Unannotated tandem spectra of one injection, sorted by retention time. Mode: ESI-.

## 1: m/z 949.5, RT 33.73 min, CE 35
    m/z (Th)     Relative
=========================
       607.3            9
       608.4            2
       625.3            3
       751.3           25
       752.3            8
       769.2            9
       770.3            6
       787.3          100
       788.3           37
       913.2            8
       931.3           16
       932.5            6

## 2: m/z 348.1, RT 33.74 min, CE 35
    m/z (Th)     Relative
=========================
       207.0           94
       208.1            3
       279.0            3
       291.0           24
       304.0          100
       305.1            5

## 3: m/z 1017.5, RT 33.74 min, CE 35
    m/z (Th)     Relative
=========================
       971.3          100

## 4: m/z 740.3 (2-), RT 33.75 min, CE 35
    m/z (Th)     Relative
=========================
       323.0            3
       340.9            5
       692.8            5
       693.9            7
       694.8            5
       707.1            5
       715.9            7
       716.9            3
       720.6            5
      1047.2           21
      1048.2            5
      1090.9            3
      1093.0          100
      1094.3            3

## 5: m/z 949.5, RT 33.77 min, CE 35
    m/z (Th)     Relative
=========================
       607.4            7
       625.4            4
       751.2           23
       752.3            7
       769.3           11
       770.3            5
       787.3          100
       788.3           33
       913.2            6
       914.3            3
       931.3           19
       932.3            9

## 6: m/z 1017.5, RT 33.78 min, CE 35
    m/z (Th)     Relative
=========================
       971.4          100

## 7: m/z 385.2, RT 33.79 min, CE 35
    m/z (Th)     Relative
=========================
       135.1            3
       179.0           33
       180.0            4
       222.9          100
       224.0           11
       247.1            3
       265.0            7
       266.0            2
       295.0            5
       316.9            3
       324.9            8
       326.8            3
       347.8           31
       348.8            5

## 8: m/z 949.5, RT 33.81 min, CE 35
    m/z (Th)     Relative
=========================
       571.4            2
       607.3            9
       608.5            3
       625.3            4
       751.3           26
       752.3           11
       769.3           10
       770.3            3
       787.3          100
       788.3           41
       913.2            6
       914.3            3
       931.3           18
       932.3            9

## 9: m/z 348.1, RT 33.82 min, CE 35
    m/z (Th)     Relative
=========================
       207.0           98
       208.1            3
       278.9            3
       290.9           25
       304.0          100
       305.1            4

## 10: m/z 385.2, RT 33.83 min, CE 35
    m/z (Th)     Relative
=========================
       179.0           29
       180.2            3
       222.9          100
       223.9            9
       247.0            3
       248.9            2
       265.0            4
       295.2            3
       316.9            4
       325.0            9
       325.9            2
       326.8            4
       347.8           28
       348.9            4

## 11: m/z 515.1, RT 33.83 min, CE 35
    m/z (Th)     Relative
=========================
       203.1            4
       255.2            2
       299.0            3
       317.0            2
       353.0          100
       354.1           15
       456.9            2
       468.8            4
       469.8            5

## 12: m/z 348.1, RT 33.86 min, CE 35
    m/z (Th)     Relative
=========================
       207.0           92
       208.1            3
       279.0            2
       290.9           25
       304.0          100
       305.2            6

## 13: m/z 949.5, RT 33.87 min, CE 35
    m/z (Th)     Relative
=========================
       607.2            9
       625.4            3
       741.1            4
       751.3           27
       752.4           14
       769.3           10
       770.4            5
       787.3          100
       788.3           34
       902.4            5
       913.3            8
       914.3            4
       931.3           15
       932.4           11

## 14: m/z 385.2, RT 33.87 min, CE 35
    m/z (Th)     Relative
=========================
       179.1           30
       180.1            4
       222.9          100
       224.0           10
       248.8            5
       264.9            7
       294.9            4
       316.8            6
       325.1           14
       326.2            5
       327.0            4
       347.3            3
       348.0           38
       349.0            4

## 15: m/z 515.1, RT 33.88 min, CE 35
    m/z (Th)     Relative
=========================
       172.9            3
       202.9            3
       254.9            4
       299.0            5
       316.9            4
       353.0          100
       354.0           20
       446.3            2
       456.8            2
       467.7            2
       468.8            5
       469.8            3

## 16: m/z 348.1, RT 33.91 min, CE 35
    m/z (Th)     Relative
=========================
       207.0           99
       208.1            3
       278.9            3
       290.8           27
       304.0          100
       305.0            5

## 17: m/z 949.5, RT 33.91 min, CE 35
    m/z (Th)     Relative
=========================
       607.4           10
       625.4            5
       751.3           31
       752.3            9
       769.2           11
       770.4            7
       787.4          100
       788.4           45
       901.4            4
       902.4            6
       903.2            4
       914.3            4
       931.3           24
       932.3            7

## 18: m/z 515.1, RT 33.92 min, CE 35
    m/z (Th)     Relative
=========================
       203.1            8
       255.1            3
       298.9            6
       317.1            4
       335.0            3
       353.0          100
       354.1           15
       378.8            3
       446.5            2
       447.7            3
       468.1            3
       468.9            7
       469.7            4
       471.3            2

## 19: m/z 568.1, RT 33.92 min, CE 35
    m/z (Th)     Relative
=========================
       207.1           20
       218.9            3
       304.1           15
       347.8          100
       348.6            3
       353.1            2
       463.0            2
       498.7            2
       499.8            2
       500.7            2
       521.8            5
       523.0            5

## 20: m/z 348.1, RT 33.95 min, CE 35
    m/z (Th)     Relative
=========================
       207.0           89
       208.0            3
       278.9            2
       290.9           23
       304.0          100
       305.0            5

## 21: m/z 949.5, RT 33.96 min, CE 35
    m/z (Th)     Relative
=========================
       607.5            7
       741.3           10
       751.3           26
       752.4            8
       769.3           18
       785.4            5
       787.3          100
       788.4           46
       901.3           14
       902.4           12
       903.2            6
       913.2            5
       931.3           20
       932.3            7

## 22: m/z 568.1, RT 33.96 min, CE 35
    m/z (Th)     Relative
=========================
       207.0           24
       218.8            4
       241.1            2
       304.0           20
       324.7            2
       347.8          100
       416.5            4
       432.7            3
       484.9            5
       498.9            2
       520.9            7
       521.8            8
       522.7            4

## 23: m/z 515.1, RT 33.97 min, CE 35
    m/z (Th)     Relative
=========================
       173.0            4
       203.0            9
       255.0            3
       298.9           12
       317.1            7
       335.0            6
       353.0          100
       354.0           17
       378.7            3
       448.1            2
       468.2            3
       469.9            2

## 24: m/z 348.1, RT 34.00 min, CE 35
    m/z (Th)     Relative
=========================
       207.0          100
       208.0            5
       278.9            2
       290.8           28
       304.0           93
       305.0            8

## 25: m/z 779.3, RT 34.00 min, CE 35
    m/z (Th)     Relative
=========================
       433.3           15
       465.2           10
       477.1           10
       612.3           14
       613.2            8
       630.2          100
       631.1           25
       638.3            8
       656.0           55
       657.2           16
       735.3           28
       736.3           14
       761.2           96
       762.2           31

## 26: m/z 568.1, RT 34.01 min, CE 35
    m/z (Th)     Relative
=========================
       207.0           21
       218.8            5
       304.0           14
       347.8          100
       348.8            4
       353.1            4
       498.8            3
       500.0            3
       500.8            4
       508.8            5
       520.7            2
       521.8            7
       523.0            4
       549.7            2

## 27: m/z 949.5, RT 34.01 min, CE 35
    m/z (Th)     Relative
=========================
       607.2            8
       707.3            6
       723.1            8
       740.1            5
       751.3           34
       752.2            9
       769.4           15
       785.2           13
       787.3          100
       788.3           52
       901.3           46
       902.7           26
       930.6            6
       931.5           12

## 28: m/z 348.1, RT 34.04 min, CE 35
    m/z (Th)     Relative
=========================
       207.0          100
       208.1            5
       278.9            3
       290.8           28
       304.0           98
       305.2            6

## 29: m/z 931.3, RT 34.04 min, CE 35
    m/z (Th)     Relative
=========================
       607.1            2
       707.1          100
       708.2           30
       721.1            8
       722.2            3
       725.1           61
       726.1           15
       739.0           21
       740.1            8
       751.2            4

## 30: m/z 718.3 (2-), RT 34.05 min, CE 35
    m/z (Th)     Relative
=========================
       578.1            3
       649.4            3
       670.5            4
       671.2            6
       672.3           53
       673.3            3
       693.0            3
       693.7           10
       695.2          100
      1342.3            5
      1343.4            5
      1344.6            5
      1345.4           10
      1346.4            8

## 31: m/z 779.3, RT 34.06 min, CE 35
    m/z (Th)     Relative
=========================
       433.1           22
       465.2           12
       477.1           10
       612.1           19
       630.2          100
       631.1           31
       656.2           39
       657.2           15
       731.7            5
       732.7            6
       735.2           28
       736.3            7
       761.2           84
       762.3           37

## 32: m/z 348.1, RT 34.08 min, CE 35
    m/z (Th)     Relative
=========================
       207.0           99
       208.1            4
       278.9            2
       291.0           25
       304.0          100
       305.1            9

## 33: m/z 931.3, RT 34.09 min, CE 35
    m/z (Th)     Relative
=========================
       631.1            2
       707.0          100
       708.1           28
       721.1            7
       725.1           54
       726.1           20
       739.1           25
       740.2            8
       751.1            3

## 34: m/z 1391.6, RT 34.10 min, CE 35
    m/z (Th)     Relative
=========================
      1047.5           35
      1048.3          100
      1065.4           77
      1066.2           64
      1227.5           72
      1229.4           60
      1258.5           36
      1260.3           31
      1342.8           29
      1347.6           27
      1368.4           36
      1369.4           29
      1370.5           49
      1371.4           44

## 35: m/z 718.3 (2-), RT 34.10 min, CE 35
    m/z (Th)     Relative
=========================
       578.0            2
       649.3            3
       670.6           13
       671.3           11
       672.3           52
       693.1           16
       693.8           25
       695.2          100
      1341.4           11
      1342.5            9
      1343.4           13
      1344.4            6
      1345.4           14
      1346.5           10

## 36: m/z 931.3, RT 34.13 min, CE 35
    m/z (Th)     Relative
=========================
       707.1          100
       708.1           28
       721.2            9
       722.2            2
       725.1           59
       726.1           18
       739.1           23
       740.2            7
       751.1            3
       765.1            2

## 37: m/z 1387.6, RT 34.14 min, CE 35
    m/z (Th)     Relative
=========================
      1165.0           10
      1223.3           21
      1254.5           16
      1287.5           14
      1340.6           11
      1346.4          100
      1347.6           64
      1348.5           78
      1349.5           16
      1360.3           10
      1365.8           51
      1366.9           10
      1367.5           48
      1368.7           33

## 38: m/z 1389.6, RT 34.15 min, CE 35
    m/z (Th)     Relative
=========================
       885.4           22
      1047.4           54
      1063.4           23
      1065.3           53
      1225.3           30
      1226.3           32
      1227.6          100
      1255.6           33
      1342.6           30
      1348.6          100
      1366.2           43
      1367.3           83
      1368.3           65
      1369.7           35

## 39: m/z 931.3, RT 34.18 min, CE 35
    m/z (Th)     Relative
=========================
       707.1          100
       708.0           32
       721.1           10
       722.1            3
       725.0           57
       726.1           17
       739.0           21
       740.1            9
       751.2            3

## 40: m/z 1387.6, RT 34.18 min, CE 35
    m/z (Th)     Relative
=========================
      1094.7            8
      1160.8           11
      1226.0           12
      1252.4           10
      1287.9            9
      1346.5          100
      1347.4           41
      1348.6           25
      1349.4           17
      1358.6           11
      1365.4           16
      1366.4           52
      1367.5           29
      1368.6           15

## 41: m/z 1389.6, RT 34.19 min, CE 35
    m/z (Th)     Relative
=========================
      1038.9           32
      1047.3          100
      1065.6           43
      1225.4           33
      1227.6           35
      1245.7           43
      1258.4           36
      1351.1           33
      1360.2           40
      1366.4           47
      1367.4           58
      1368.5           60
      1369.3           59
      1370.3           35

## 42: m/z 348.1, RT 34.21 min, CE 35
    m/z (Th)     Relative
=========================
       207.0           98
       208.1            4
       290.9           27
       304.0          100
       305.1            7

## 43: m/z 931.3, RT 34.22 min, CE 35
    m/z (Th)     Relative
=========================
       707.1          100
       708.1           21
       721.1            9
       722.1            2
       725.1           49
       726.2           18
       739.1           26
       740.1           12
       751.1            3

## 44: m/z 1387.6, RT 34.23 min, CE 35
    m/z (Th)     Relative
=========================
       770.5            9
      1179.6           12
      1223.2           11
      1223.9           14
      1339.5           19
      1346.3          100
      1347.3           70
      1348.5           75
      1349.4           12
      1355.3            9
      1365.3           22
      1366.2           15
      1367.5           25
      1368.5           25

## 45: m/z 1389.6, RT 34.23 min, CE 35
    m/z (Th)     Relative
=========================
      1046.2           22
      1048.3           38
      1065.6           89
      1187.0           26
      1224.8           47
      1254.4           26
      1256.3           26
      1342.0           22
      1348.8           30
      1349.7           34
      1366.6           65
      1367.5          100
      1368.4           65
      1369.5           33

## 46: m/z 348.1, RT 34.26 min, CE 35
    m/z (Th)     Relative
=========================
       207.0           95
       208.0            3
       278.8            3
       290.9           26
       304.0          100
       305.1            6

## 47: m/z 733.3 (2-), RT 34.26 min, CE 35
    m/z (Th)     Relative
=========================
       687.3           54
       709.5            8
       710.2          100
      1375.4           11

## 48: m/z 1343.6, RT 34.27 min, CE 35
    m/z (Th)     Relative
=========================
       887.3            9
       888.3            3
      1047.4            4
      1049.3           25
      1050.3           12
      1179.4           21
      1180.6           19
      1181.4           67
      1182.3           44
      1209.4           28
      1210.6           21
      1211.4          100
      1212.4           62
      1296.3            5

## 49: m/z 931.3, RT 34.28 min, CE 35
    m/z (Th)     Relative
=========================
       441.1            3
       707.0          100
       708.2           30
       721.1            9
       722.0            3
       725.1           58
       726.1           18
       726.8            2
       739.2           17
       740.0            5
       751.1            4
       765.1            4
       884.4            6
       887.0            3

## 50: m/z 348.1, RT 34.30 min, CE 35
    m/z (Th)     Relative
=========================
       206.9           96
       207.9            5
       290.9           26
       304.0          100
       305.2            7

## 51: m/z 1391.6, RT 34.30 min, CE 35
    m/z (Th)     Relative
=========================
       933.6           21
      1047.0           28
      1047.8           27
      1065.5           30
      1227.4           52
      1228.5           20
      1229.5           30
      1257.5           46
      1333.8           22
      1341.0           23
      1343.2           28
      1368.6           59
      1369.6          100
      1370.4           58

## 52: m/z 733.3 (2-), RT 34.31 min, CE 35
    m/z (Th)     Relative
=========================
       687.3           41
       709.1            2
       710.2          100
      1375.4           13

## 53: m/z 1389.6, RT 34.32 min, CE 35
    m/z (Th)     Relative
=========================
      1001.4           13
      1047.3           31
      1065.4           13
      1225.4           15
      1255.6           19
      1267.7           10
      1341.6           34
      1348.3           19
      1348.9           11
      1350.1           29
      1364.4           21
      1367.5          100
      1368.8           23
      1369.7           31

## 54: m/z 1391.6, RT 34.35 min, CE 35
    m/z (Th)     Relative
=========================
      1029.1           23
      1046.9           14
      1048.3           14
      1065.0           14
      1066.6           15
      1228.5           20
      1314.6           14
      1343.9           17
      1350.8           25
      1354.3           23
      1368.4           30
      1369.4          100
      1370.5           36
      1371.4           31

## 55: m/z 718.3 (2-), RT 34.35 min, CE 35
    m/z (Th)     Relative
=========================
       578.1            5
       649.3            4
       671.4           37
       672.4           44
       673.3            3
       693.5            4
       694.4           74
       695.3          100
       696.3            5
      1342.8            5
      1343.5           37
      1344.4           29
      1345.4           55
      1346.4           27

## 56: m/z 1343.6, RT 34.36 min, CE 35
    m/z (Th)     Relative
=========================
       887.2            7
       888.3            3
      1049.4           22
      1050.5           11
      1179.4            3
      1181.3           67
      1182.3           46
      1209.5            4
      1211.4          100
      1212.5           52
      1296.3           18
      1297.3            7

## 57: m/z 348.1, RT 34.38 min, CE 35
    m/z (Th)     Relative
=========================
       207.0           93
       208.0            3
       278.8            3
       290.8           24
       304.0          100
       305.1            5

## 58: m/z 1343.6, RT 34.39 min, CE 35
    m/z (Th)     Relative
=========================
       887.3            8
       888.3            3
      1049.4           20
      1050.4           13
      1179.4            2
      1181.4           75
      1182.5           36
      1209.4            3
      1211.4          100
      1212.4           51
      1296.3           22
      1297.5            6

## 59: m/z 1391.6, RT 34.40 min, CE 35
    m/z (Th)     Relative
=========================
       885.3           28
      1047.0           45
      1047.8           34
      1065.4           44
      1066.3           42
      1170.1           29
      1228.1           26
      1258.8           24
      1342.6           30
      1343.4           36
      1353.4           72
      1368.4          100
      1369.6           67
      1371.9           39

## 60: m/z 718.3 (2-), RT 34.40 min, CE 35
    m/z (Th)     Relative
=========================
       578.0            4
       649.5            5
       650.3            3
       651.2            3
       671.4           48
       672.4           39
       675.0            3
       694.2           73
       695.2          100
       696.2            5
      1343.4           49
      1344.4           27
      1345.4           42
      1346.5           17

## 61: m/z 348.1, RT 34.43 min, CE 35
    m/z (Th)     Relative
=========================
       206.9           98
       208.1            3
       290.9           23
       304.1          100
       305.2            5

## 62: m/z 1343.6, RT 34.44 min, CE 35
    m/z (Th)     Relative
=========================
       887.3            7
       888.4            2
      1049.4           21
      1050.4           10
      1079.4            2
      1181.3           78
      1182.5           39
      1209.4            2
      1211.4          100
      1212.5           51
      1296.3           14
      1297.4            5

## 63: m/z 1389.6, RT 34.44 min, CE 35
    m/z (Th)     Relative
=========================
      1045.1           24
      1047.4           22
      1065.3           41
      1226.4           31
      1228.4           26
      1255.6           45
      1256.7           22
      1258.9           54
      1336.5           70
      1348.2           21
      1365.3           26
      1367.4          100
      1368.5           49
      1369.6           22

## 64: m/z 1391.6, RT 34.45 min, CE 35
    m/z (Th)     Relative
=========================
       915.3           28
      1065.5           56
      1109.9           36
      1169.3           28
      1257.0           76
      1257.8           76
      1259.1           29
      1297.9           80
      1298.8           31
      1355.8           58
      1368.2          100
      1369.4           30
      1370.5           54
      1372.0           44

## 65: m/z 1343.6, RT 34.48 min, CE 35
    m/z (Th)     Relative
=========================
       887.3            5
       888.4            3
      1049.3           20
      1050.4           12
      1079.4            2
      1181.3           69
      1182.5           38
      1211.3          100
      1212.4           52
      1296.3            6
      1297.3            2

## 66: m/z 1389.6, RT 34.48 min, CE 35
    m/z (Th)     Relative
=========================
      1039.0           17
      1048.7           19
      1065.5           24
      1225.5           24
      1254.4           18
      1257.5           39
      1258.4           21
      1341.7           20
      1348.6           37
      1360.8           26
      1361.4           14
      1367.4           43
      1368.4          100
      1369.4           78

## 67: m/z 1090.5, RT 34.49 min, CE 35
    m/z (Th)     Relative
=========================
      1044.3          100

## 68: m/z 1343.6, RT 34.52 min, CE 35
    m/z (Th)     Relative
=========================
       887.3            7
       888.3            3
      1049.4           19
      1050.4           11
      1181.4           72
      1182.5           34
      1209.4            3
      1211.3          100
      1212.5           52
      1296.3            4

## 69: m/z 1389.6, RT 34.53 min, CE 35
    m/z (Th)     Relative
=========================
       741.1           24
      1019.6           43
      1047.4           28
      1075.6           25
      1095.3           30
      1225.7           53
      1226.6           22
      1227.5           41
      1255.7           31
      1257.5           28
      1258.6          100
      1318.3           26
      1350.5           83
      1368.7           99

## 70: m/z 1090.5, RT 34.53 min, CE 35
    m/z (Th)     Relative
=========================
      1044.2          100

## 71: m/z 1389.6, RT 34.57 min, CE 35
    m/z (Th)     Relative
=========================
       902.7           21
      1047.3           43
      1063.1           23
      1065.6           32
      1136.2           22
      1203.5           20
      1225.4           40
      1226.4          100
      1227.4           24
      1257.4           54
      1348.5           29
      1356.4           21
      1367.5           69
      1369.5           45

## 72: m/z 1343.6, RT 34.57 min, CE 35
    m/z (Th)     Relative
=========================
       887.3            8
       888.5            3
      1049.3           22
      1050.3           12
      1079.4            2
      1179.4            5
      1180.7            8
      1181.4           76
      1182.4           42
      1209.4            5
      1211.4          100
      1212.4           57

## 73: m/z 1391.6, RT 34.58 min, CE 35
    m/z (Th)     Relative
=========================
      1065.6           37
      1226.4           97
      1227.3          100
      1228.4           60
      1230.5           55
      1258.5           54
      1273.0           23
      1323.5           54
      1343.1           71
      1344.6           70
      1347.4           48
      1359.1           46
      1369.5           89
      1370.7           42

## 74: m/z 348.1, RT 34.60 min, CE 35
    m/z (Th)     Relative
=========================
       207.0          100
       208.1            3
       278.8            3
       290.8           25
       304.0           96
       305.1            6

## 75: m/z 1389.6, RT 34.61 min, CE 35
    m/z (Th)     Relative
=========================
      1063.6            9
      1225.5           37
      1226.8           24
      1252.6            8
      1254.2           20
      1275.8           14
      1335.8            9
      1348.2          100
      1349.4           27
      1350.5           30
      1367.5           40
      1368.7           32
      1369.7           17
      1370.5           33

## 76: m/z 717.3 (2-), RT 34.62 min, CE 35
    m/z (Th)     Relative
=========================
       649.3            4
       662.3            3
       669.8            2
       671.1           44
       671.8           28
       693.3           14
       694.2          100
       695.1            6
       697.9            2
      1341.6            4
      1343.3           71
      1344.4           38
      1345.5            5

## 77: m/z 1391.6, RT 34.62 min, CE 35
    m/z (Th)     Relative
=========================
      1011.0           18
      1048.3           18
      1065.4           37
      1226.6           30
      1227.4           35
      1343.2           24
      1350.7           29
      1351.5           27
      1352.9           25
      1368.5          100
      1369.6           68
      1370.7           39
      1371.5           64
      1372.8           35

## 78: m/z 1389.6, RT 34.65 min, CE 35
    m/z (Th)     Relative
=========================
      1223.9           11
      1225.4           56
      1226.5           13
      1227.5           13
      1228.5           14
      1344.2           11
      1348.4          100
      1349.5           40
      1350.5           33
      1351.7           11
      1367.4           87
      1368.6           38
      1369.5           25
      1370.5           22

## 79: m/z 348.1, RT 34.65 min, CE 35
    m/z (Th)     Relative
=========================
       206.9           95
       208.0            4
       290.9           22
       304.0          100
       305.1            6

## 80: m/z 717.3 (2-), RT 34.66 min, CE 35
    m/z (Th)     Relative
=========================
       649.3            2
       662.4            4
       670.2            4
       671.1           65
       671.8           22
       692.4            2
       693.4            6
       694.2          100
      1341.2            3
      1343.3           93
      1344.4           34

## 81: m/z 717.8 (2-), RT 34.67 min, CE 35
    m/z (Th)     Relative
=========================
       662.5            5
       671.4           61
       672.2            9
       693.0            4
       694.3          100
       695.1           13
      1342.3            2
      1343.4           64
      1344.4           36
      1345.6           16

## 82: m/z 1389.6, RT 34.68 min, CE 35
    m/z (Th)     Relative
=========================
       933.5            5
      1225.3           21
      1226.3           11
      1227.5           12
      1228.5           10
      1255.5            8
      1348.4          100
      1349.4           32
      1350.6           26
      1351.5           13
      1367.4           56
      1368.4           32
      1369.4           45
      1370.5           16

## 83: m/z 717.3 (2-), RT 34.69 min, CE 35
    m/z (Th)     Relative
=========================
       662.5            4
       671.3           62
       692.7            3
       694.2          100
      1343.4           75
      1344.4           29

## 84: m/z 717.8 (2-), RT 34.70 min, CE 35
    m/z (Th)     Relative
=========================
       662.5            4
       671.1           38
       671.9           39
       693.3            6
       694.1          100
       694.8           49
      1343.4           84
      1344.4           46
      1345.5           16

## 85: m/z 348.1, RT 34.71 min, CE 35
    m/z (Th)     Relative
=========================
       206.9          100
       208.1            4
       278.9            3
       290.8           25
       304.0           98
       305.1            6

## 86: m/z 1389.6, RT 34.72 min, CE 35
    m/z (Th)     Relative
=========================
      1225.4           15
      1226.7           14
      1227.6            8
      1228.4            7
      1255.3            8
      1348.3          100
      1349.4           41
      1350.5           41
      1351.4           12
      1352.5            8
      1367.4           69
      1368.4           66
      1369.4           66
      1370.6           26

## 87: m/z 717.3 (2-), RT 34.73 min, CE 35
    m/z (Th)     Relative
=========================
       662.1            2
       671.3           65
       694.2          100
      1343.3           75
      1344.4           31

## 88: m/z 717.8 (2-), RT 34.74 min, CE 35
    m/z (Th)     Relative
=========================
       671.4           56
       672.3           10
       694.3          100
      1343.4           63
      1344.4           32
      1345.5           14

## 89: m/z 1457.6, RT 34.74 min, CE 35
    m/z (Th)     Relative
=========================
      1211.3           47
      1212.2           25
      1213.5           19
      1233.5           15
      1234.4           13
      1235.2           13
      1343.3          100
      1344.1           20
      1345.4           14
      1346.6           13
      1367.5           13
      1411.2           11
      1415.7           11
      1433.8           11

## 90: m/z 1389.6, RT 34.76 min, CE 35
    m/z (Th)     Relative
=========================
      1224.8           15
      1226.3           30
      1227.4           25
      1254.4           11
      1256.5           19
      1342.8           16
      1348.3          100
      1349.5           39
      1350.4           39
      1351.4           10
      1367.5           85
      1368.4           58
      1369.5           44
      1370.4           44

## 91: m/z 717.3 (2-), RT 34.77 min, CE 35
    m/z (Th)     Relative
=========================
       662.3            3
       670.1            4
       671.4           62
       693.1            3
       694.1          100
      1343.4           74
      1344.4           32

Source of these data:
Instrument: Thermo Scientific LTQ FT
